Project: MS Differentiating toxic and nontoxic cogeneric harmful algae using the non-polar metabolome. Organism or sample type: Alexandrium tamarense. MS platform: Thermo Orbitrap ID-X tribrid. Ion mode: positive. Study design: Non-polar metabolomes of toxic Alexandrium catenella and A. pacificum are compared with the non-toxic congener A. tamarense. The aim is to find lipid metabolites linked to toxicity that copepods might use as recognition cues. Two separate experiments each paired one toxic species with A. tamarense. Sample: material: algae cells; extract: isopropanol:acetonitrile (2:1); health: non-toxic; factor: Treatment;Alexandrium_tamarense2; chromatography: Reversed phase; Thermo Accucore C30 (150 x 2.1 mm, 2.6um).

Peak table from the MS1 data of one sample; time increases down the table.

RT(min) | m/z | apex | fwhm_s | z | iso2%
3.87 | 1851.335 | 9.5e5 | 6 | - | -
3.88 | 824.592 | 1.7e6 | 7 | - | -
3.89 | 602.478 | 3.3e6 | 5 | 1 | -
3.89 | 764.542 | 2.4e6 | 3 | - | -
3.90 | 1482.072 | 2.7e6 | 3 | 1 | 71
3.90 | 1481.069 | 1.7e6 | 4 | - | -
3.91 | 698.499 | 5.3e6 | 4 | 1 | 15
3.91 | 333.242 | 3.1e6 | 4 | 1 | -
3.91 | 744.599 | 1.9e6 | 4 | 1 | -
3.91 | 643.472 | 1.9e6 | 4 | 1 | -
3.91 | 928.636 | 1.8e6 | 3 | - | -
3.91 | 728.567 | 1.3e6 | 4 | 1 | -
3.91 | 768.578 | 1.2e6 | 4 | - | -
3.91 | 666.510 | 9.0e5 | 3 | - | -
3.91 | 726.531 | 8.0e5 | 3 | - | -
3.91 | 782.593 | 7.3e5 | 4 | - | -
3.91 | 622.504 | 2.0e6 | 15 | 1 | -
3.91 | 852.677 | 8.2e5 | 4 | - | -
3.92 | 349.237 | 2.1e6 | 5 | - | -
3.92 | 1343.940 | 2.1e6 | 3 | 1 | 60
3.92 | 573.488 | 1.5e6 | 4 | - | -
3.92 | 652.494 | 6.2e5 | 6 | - | -
3.93 | 768.562 | 4.7e6 | 4 | 1 | -
3.93 | 588.499 | 3.5e6 | 3 | 1 | -
3.93 | 726.588 | 1.5e6 | 5 | 1 | -
3.93 | 765.540 | 1.3e6 | 5 | - | -
3.93 | 699.439 | 1.1e6 | 4 | 1 | -
3.93 | 745.502 | 8.7e5 | 4 | - | -
3.93 | 702.509 | 8.0e5 | 5 | - | -
3.93 | 776.546 | 7.0e5 | 3 | - | -
3.93 | 570.488 | 6.9e5 | 4 | - | -
3.93 | 746.505 | 6.8e5 | 2 | - | -
3.94 | 624.499 | 1.4e6 | 3 | 1 | -
3.94 | 705.520 | 1.1e6 | 4 | 1 | -
3.94 | 635.503 | 7.2e5 | 3 | 1 | -
3.94 | 728.603 | 6.8e5 | 3 | - | -
3.94 | 925.696 | 6.6e5 | 4 | - | -
3.95 | 858.645 | 8.4e5 | 4 | 1 | -
3.96 | 982.646 | 4.4e6 | 4 | 1 | 25
3.96 | 839.528 | 2.6e6 | 4 | 1 | -
3.96 | 383.331 | 8.6e5 | 4 | - | -
3.97 | 471.404 | 1.8e6 | 4 | 1 | -
3.97 | 816.635 | 9.5e5 | 4 | 1 | -
3.97 | 862.604 | 7.8e5 | 3 | 1 | -
3.97 | 650.536 | 7.1e5 | 6 | - | -
3.97 | 987.601 | 6.5e5 | 3 | 1 | -
3.98 | 488.431 | 1.6e6 | 4 | 1 | -
3.98 | 661.519 | 6.6e5 | 3 | 1 | -
3.99 | 516.462 | 1.8e6 | 3 | 1 | -
3.99 | 728.604 | 7.8e5 | 4 | - | -
3.99 | 798.646 | 6.9e5 | 4 | 1 | -
4.00 | 470.504 | 2.7e6 | 5 | 1 | -
4.00 | 644.492 | 2.5e6 | 6 | 1 | -
4.00 | 498.536 | 1.5e6 | 4 | - | -
4.00 | 624.520 | 1.3e6 | 5 | 1 | -
4.00 | 627.460 | 1.2e6 | 7 | 1 | -
4.00 | 469.484 | 1.1e6 | 5 | 1 | -
4.00 | 895.844 | 9.0e5 | 3 | 1 | -
4.00 | 799.534 | 8.6e5 | 3 | 1 | -
4.00 | 904.630 | 7.2e5 | 6 | - | -
4.00 | 714.507 | 7.1e5 | 4 | - | -
4.00 | 774.550 | 6.9e5 | 8 | - | -
4.00 | 734.557 | 6.2e5 | 4 | 1 | -
4.01 | 794.578 | 3.8e6 | 4 | 1 | 18
4.01 | 682.541 | 3.1e6 | 5 | 1 | 10
4.01 | 447.429 | 1.2e6 | 4 | 1 | -
4.01 | 676.551 | 9.0e5 | 13 | 1 | 28
4.01 | 936.991 | 8.2e5 | 4 | 1 | -
4.01 | 1083.904 | 7.1e5 | 3 | 1 | -
4.02 | 1061.922 | 2.1e6 | 3 | 1 | 29
4.02 | 882.615 | 1.5e6 | 4 | 1 | 15
4.02 | 1007.873 | 1.0e6 | 3 | 1 | 28
4.02 | 561.451 | 2.6e6 | 4 | 1 | -
4.02 | 860.588 | 2.0e6 | 4 | 1 | -
4.02 | 637.483 | 1.8e6 | 4 | 1 | 14
4.02 | 815.724 | 1.6e6 | 6 | 1 | 24
4.02 | 543.441 | 1.6e6 | 4 | 1 | -
4.02 | 985.891 | 1.5e6 | 4 | 1 | 29
4.02 | 653.475 | 1.3e6 | 6 | 1 | -
4.02 | 941.528 | 1.3e6 | 4 | 1 | 12
4.02 | 1192.754 | 9.9e5 | 3 | 1 | -
4.02 | 1219.909 | 9.5e5 | 4 | 1 | -
4.02 | 656.582 | 9.5e5 | 5 | 1 | -
4.02 | 1035.906 | 8.8e5 | 3 | 1 | 38
4.02 | 522.597 | 7.8e5 | 4 | 1 | -
4.02 | 285.242 | 7.6e5 | 5 | - | -
4.02 | 335.258 | 7.4e5 | 4 | - | -
4.02 | 173.449 | 6.4e5 | 5 | - | -
4.03 | 822.586 | 1.7e6 | 3 | 1 | -
4.03 | 1143.878 | 1.2e6 | 3 | 1 | 32
4.03 | 606.509 | 1.2e6 | 6 | 1 | -
4.03 | 633.507 | 1.1e6 | 4 | - | -
4.03 | 611.467 | 9.9e5 | 4 | 1 | -
4.03 | 632.492 | 9.6e5 | 5 | 1 | -
4.03 | 634.504 | 8.8e5 | 6 | - | -
4.03 | 749.518 | 7.5e5 | 4 | - | -
4.04 | 744.562 | 3.0e6 | 4 | 1 | -
4.04 | 633.449 | 2.8e6 | 4 | 1 | 14
4.04 | 575.504 | 1.2e6 | 4 | 1 | -
4.04 | 808.651 | 1.1e6 | 4 | 1 | 13
4.04 | 590.478 | 1.0e6 | 5 | - | -
4.04 | 1193.893 | 8.5e5 | 4 | 1 | 28
4.04 | 791.579 | 6.8e5 | 6 | - | -
4.05 | 660.520 | 1.7e6 | 4 | - | -
4.05 | 675.534 | 1.7e6 | 3 | 1 | -
4.05 | 631.491 | 1.3e6 | 6 | - | -
4.05 | 913.586 | 9.4e5 | 3 | 1 | -
4.05 | 656.525 | 9.4e5 | 6 | 1 | -
4.05 | 649.504 | 9.3e5 | 6 | 1 | -
4.05 | 818.591 | 6.5e5 | 5 | - | -
4.05 | 842.651 | 6.4e5 | 4 | - | -
4.05 | 754.583 | 6.3e5 | 4 | 1 | -
4.06 | 658.508 | 1.6e6 | 4 | 1 | -
4.06 | 760.557 | 9.4e5 | 6 | 1 | -
4.06 | 591.481 | 6.3e5 | 4 | - | -
4.07 | 852.635 | 1.8e6 | 5 | 1 | 25
4.07 | 640.494 | 1.1e6 | 7 | 1 | -
4.08 | 654.567 | 2.4e6 | 7 | 1 | -
4.08 | 925.696 | 8.8e5 | 6 | - | -
4.09 | 752.604 | 2.4e6 | 4 | 1 | 18
4.09 | 817.511 | 2.2e6 | 4 | 1 | -
4.09 | 609.509 | 2.0e6 | 7 | 1 | -
4.09 | 1641.130 | 1.9e6 | 3 | 1 | 47
4.09 | 1607.077 | 1.3e6 | 4 | 1 | 38
4.09 | 1194.818 | 1.3e6 | 3 | 1 | 41
4.09 | 1624.103 | 8.6e5 | 3 | 1 | 85
4.09 | 816.557 | 7.2e5 | 2 | - | -
4.10 | 604.494 | 2.5e6 | 6 | 1 | -
4.10 | 591.498 | 8.8e5 | 6 | 1 | -
4.10 | 696.614 | 7.8e5 | 7 | - | -
4.10 | 828.634 | 6.3e5 | 3 | 1 | -
4.10 | 841.588 | 6.2e5 | 3 | - | -
4.11 | 674.536 | 5.3e6 | 5 | 1 | -
4.11 | 760.609 | 4.7e6 | 4 | 1 | 14
4.11 | 924.692 | 1.3e6 | 6 | - | -
4.11 | 287.201 | 7.7e5 | 7 | - | -
4.12 | 626.536 | 4.0e6 | 6 | 1 | 8
4.12 | 1499.047 | 3.2e6 | 4 | 1 | 46
4.12 | 648.520 | 2.3e6 | 12 | 1 | 16
4.12 | 669.488 | 2.2e6 | 4 | 1 | -
4.12 | 375.253 | 1.0e6 | 12 | 1 | -
4.13 | 385.274 | 1.7e6 | 4 | 1 | -
4.13 | 451.462 | 1.0e6 | 3 | 1 | -
4.13 | 173.449 | 8.2e5 | 4 | - | -
4.14 | 780.561 | 1.0e6 | 5 | - | -
4.14 | 600.520 | 7.3e5 | 6 | 1 | -
4.14 | 694.505 | 7.0e5 | 4 | - | -
4.14 | 730.541 | 6.4e5 | 4 | - | -
4.14 | 731.536 | 2.6e6 | 5 | 1 | -
4.14 | 359.258 | 2.1e6 | 4 | 1 | -
4.14 | 1395.971 | 1.6e6 | 4 | 1 | 49
4.14 | 752.544 | 1.5e6 | 6 | 1 | -
4.14 | 706.504 | 1.2e6 | 4 | 1 | 24
4.14 | 570.488 | 1.0e6 | 3 | 1 | -
4.15 | 794.578 | 4.8e6 | 4 | - | -
4.15 | 588.499 | 2.3e6 | 4 | 1 | -
4.15 | 780.562 | 1.8e6 | 2 | 1 | 17
4.15 | 613.483 | 1.6e6 | 4 | 1 | 16
4.15 | 708.556 | 1.5e6 | 4 | 1 | -
4.15 | 652.551 | 1.0e6 | 6 | 1 | -
4.15 | 716.525 | 1.0e6 | 3 | 1 | -
4.15 | 1482.064 | 9.7e5 | 3 | 1 | -
4.15 | 725.454 | 8.6e5 | 7 | 1 | -
4.16 | 692.525 | 1.1e6 | 4 | 1 | -
4.16 | 672.520 | 9.6e5 | 4 | 1 | -
4.16 | 624.520 | 7.6e5 | 4 | 1 | -
4.16 | 764.523 | 6.9e5 | 5 | 1 | -
4.16 | 788.619 | 6.3e5 | 5 | - | -
4.17 | 659.544 | 8.5e5 | 9 | - | -
4.17 | 616.494 | 8.2e5 | 5 | 1 | -
4.17 | 1321.955 | 7.4e5 | 3 | 1 | 40
4.18 | 778.547 | 1.3e6 | 4 | 1 | -
4.19 | 790.538 | 1.2e6 | 4 | 1 | -
4.19 | 764.625 | 1.0e6 | 4 | - | -
4.19 | 800.528 | 9.5e5 | 4 | 1 | -
4.19 | 676.551 | 6.9e5 | 3 | - | -
4.19 | 629.475 | 6.2e5 | 4 | - | -
4.20 | 930.646 | 3.4e6 | 5 | 1 | 21
4.20 | 1000.724 | 2.5e6 | 4 | 1 | 23
4.20 | 958.677 | 1.6e6 | 4 | 1 | 25
4.20 | 1014.739 | 1.6e6 | 4 | 1 | 26
4.20 | 826.619 | 9.5e5 | 7 | 1 | -
4.21 | 628.494 | 4.1e6 | 6 | 1 | -
4.21 | 602.478 | 2.6e6 | 6 | 1 | 10
4.21 | 700.551 | 1.2e6 | 10 | - | -
4.21 | 820.594 | 7.1e5 | 7 | - | -
4.21 | 633.449 | 6.7e5 | 4 | 1 | -
4.21 | 607.433 | 6.5e5 | 4 | 1 | -
4.22 | 425.447 | 2.4e6 | 5 | - | -
4.22 | 766.583 | 1.8e6 | 4 | 1 | -
4.22 | 512.551 | 1.2e6 | 4 | 1 | -
4.22 | 560.467 | 7.6e5 | 6 | 1 | -
4.23 | 764.544 | 2.1e6 | 5 | 1 | 12
4.23 | 780.596 | 1.1e6 | 4 | 1 | -
4.24 | 635.465 | 4.0e6 | 4 | 1 | 10
4.24 | 658.541 | 2.0e6 | 8 | - | -
4.24 | 558.488 | 8.6e5 | 5 | 1 | -
4.24 | 532.436 | 7.0e5 | 5 | - | -
4.25 | 576.499 | 2.6e6 | 4 | 1 | 9
4.25 | 636.520 | 2.1e6 | 5 | 1 | 10
